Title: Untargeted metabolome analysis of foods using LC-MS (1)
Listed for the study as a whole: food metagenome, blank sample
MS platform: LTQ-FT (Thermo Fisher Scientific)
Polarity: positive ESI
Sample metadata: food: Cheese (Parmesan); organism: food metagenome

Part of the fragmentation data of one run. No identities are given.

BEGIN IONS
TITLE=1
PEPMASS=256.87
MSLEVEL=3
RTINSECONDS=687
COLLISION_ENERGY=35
80.8154 26
138.7847 62
140.7901 22
196.8453 467
198.9174 999
END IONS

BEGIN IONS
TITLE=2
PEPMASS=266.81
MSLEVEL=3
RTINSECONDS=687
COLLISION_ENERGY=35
183.0269 28
198.8443 999
206.9169 237
208.9155 607
END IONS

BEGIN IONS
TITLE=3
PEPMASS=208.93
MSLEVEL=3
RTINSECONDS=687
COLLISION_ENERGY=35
80.8948 999
82.9000 718
151.0321 210
END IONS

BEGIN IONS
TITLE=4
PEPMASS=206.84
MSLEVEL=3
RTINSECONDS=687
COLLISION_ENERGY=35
80.8500 999
END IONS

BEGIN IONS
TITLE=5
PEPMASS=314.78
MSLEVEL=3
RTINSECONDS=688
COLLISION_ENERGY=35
78.0099 229
150.0509 134
196.9472 999
198.8859 875
254.9035 358
256.8146 724
END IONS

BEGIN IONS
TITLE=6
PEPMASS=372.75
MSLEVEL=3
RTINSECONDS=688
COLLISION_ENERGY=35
254.8717 552
256.9069 999
END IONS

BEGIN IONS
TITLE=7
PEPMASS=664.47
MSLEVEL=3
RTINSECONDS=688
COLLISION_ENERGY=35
316.7405 26
430.7261 184
432.6518 145
488.6696 31
544.5327 45
546.6575 628
548.1304 217
548.7596 999
606.6074 320
END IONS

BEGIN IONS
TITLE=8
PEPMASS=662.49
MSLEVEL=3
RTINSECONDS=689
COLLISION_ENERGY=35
428.5708 94
430.7149 93
488.7361 40
544.6288 453
546.6267 999
587.2070 25
602.8034 95
604.4069 264
END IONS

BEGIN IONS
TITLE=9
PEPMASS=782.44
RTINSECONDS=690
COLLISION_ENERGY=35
430.7806 30
432.8448 29
546.6889 29
548.5441 136
550.6197 89
606.6628 47
608.6618 62
662.6710 79
664.4979 965
666.0079 247
666.6490 999
713.6984 27
722.5344 100
724.4156 465
END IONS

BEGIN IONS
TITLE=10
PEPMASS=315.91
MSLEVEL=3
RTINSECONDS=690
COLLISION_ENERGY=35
198.8002 32
200.1472 306
247.9860 85
257.9794 999
258.6118 75
END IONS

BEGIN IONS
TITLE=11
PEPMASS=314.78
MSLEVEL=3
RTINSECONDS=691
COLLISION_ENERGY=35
195.9707 34
196.8582 312
198.9139 999
247.2091 37
256.8878 392
END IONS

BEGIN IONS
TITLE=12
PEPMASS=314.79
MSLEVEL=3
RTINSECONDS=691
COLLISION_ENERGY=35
194.1605 126
196.8441 580
198.8587 999
256.7565 51
END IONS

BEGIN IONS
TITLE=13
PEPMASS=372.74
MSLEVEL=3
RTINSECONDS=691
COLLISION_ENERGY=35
211.9240 34
254.8378 520
256.8849 999
314.9800 20
END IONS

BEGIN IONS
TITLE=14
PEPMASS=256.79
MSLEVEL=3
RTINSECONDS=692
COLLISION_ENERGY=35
196.8683 228
198.8237 999
END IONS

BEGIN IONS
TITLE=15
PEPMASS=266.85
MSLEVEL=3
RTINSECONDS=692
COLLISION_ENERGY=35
198.8465 999
206.8740 306
208.9465 682
END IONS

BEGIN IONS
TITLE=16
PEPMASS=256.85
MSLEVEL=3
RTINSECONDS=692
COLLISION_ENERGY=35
140.8846 24
196.8399 254
198.9205 999
END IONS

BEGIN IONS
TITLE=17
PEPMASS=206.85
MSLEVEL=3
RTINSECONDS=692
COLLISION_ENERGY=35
80.8386 999
169.3166 560
END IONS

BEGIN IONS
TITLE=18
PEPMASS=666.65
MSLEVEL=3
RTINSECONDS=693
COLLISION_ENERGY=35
301.1703 44
430.0677 24
432.6775 212
434.7393 24
490.8447 26
492.9583 29
546.7895 46
548.6724 999
550.6801 927
606.4858 151
608.5295 384
620.6274 21
END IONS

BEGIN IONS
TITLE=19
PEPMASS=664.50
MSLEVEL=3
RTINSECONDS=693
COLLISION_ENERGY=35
430.6771 33
432.8196 60
442.8356 21
465.5535 24
488.4141 61
490.7881 44
537.6882 26
544.5716 45
546.1865 110
546.8593 206
548.5551 999
596.4973 73
604.6005 39
606.5833 248
END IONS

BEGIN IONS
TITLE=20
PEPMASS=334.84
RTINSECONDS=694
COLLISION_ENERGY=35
165.7935 24
200.8326 42
207.2222 47
209.0431 23
213.8288 31
217.0660 138
219.1165 999
260.2768 25
265.9756 76
274.0617 490
275.9851 21
317.2081 28
END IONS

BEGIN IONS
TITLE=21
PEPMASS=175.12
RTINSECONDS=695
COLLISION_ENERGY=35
59.9668 167
69.8878 32
111.9998 60
113.9971 27
115.9720 355
129.9890 351
139.9700 25
157.0148 966
158.0766 999
END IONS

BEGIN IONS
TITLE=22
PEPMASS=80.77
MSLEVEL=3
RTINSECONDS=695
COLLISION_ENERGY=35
79.2272 999
END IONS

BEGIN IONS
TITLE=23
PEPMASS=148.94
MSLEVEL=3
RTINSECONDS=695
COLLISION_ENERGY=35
80.7827 999
END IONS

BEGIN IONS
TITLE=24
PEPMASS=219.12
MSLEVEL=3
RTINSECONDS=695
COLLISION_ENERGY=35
82.8585 999
90.9411 151
150.9306 333
158.9790 865
177.2641 71
END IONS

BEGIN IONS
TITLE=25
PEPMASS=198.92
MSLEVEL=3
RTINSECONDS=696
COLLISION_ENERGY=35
80.7978 999
82.8388 412
117.9990 25
END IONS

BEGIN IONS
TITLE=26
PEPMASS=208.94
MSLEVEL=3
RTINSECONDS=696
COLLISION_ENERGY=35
80.7916 999
82.8302 939
END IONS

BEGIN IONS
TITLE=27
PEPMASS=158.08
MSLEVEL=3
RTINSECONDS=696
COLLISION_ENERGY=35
69.8860 76
86.9213 40
97.2060 24
111.9473 999
113.0329 32
115.0138 63
115.9754 363
139.8249 59
140.9875 133
END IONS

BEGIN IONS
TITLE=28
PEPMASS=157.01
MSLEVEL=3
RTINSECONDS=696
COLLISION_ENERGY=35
69.8185 34
98.0033 91
111.9795 832
114.8417 274
140.0078 999
END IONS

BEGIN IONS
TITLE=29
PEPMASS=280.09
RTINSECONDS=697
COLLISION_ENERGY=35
104.0239 265
163.9389 109
221.0032 999
END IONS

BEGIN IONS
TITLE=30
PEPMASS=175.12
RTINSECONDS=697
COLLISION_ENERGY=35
59.9593 184
111.9763 48
113.9738 33
116.0495 377
129.9681 338
140.0485 29
157.0219 935
157.9906 999
END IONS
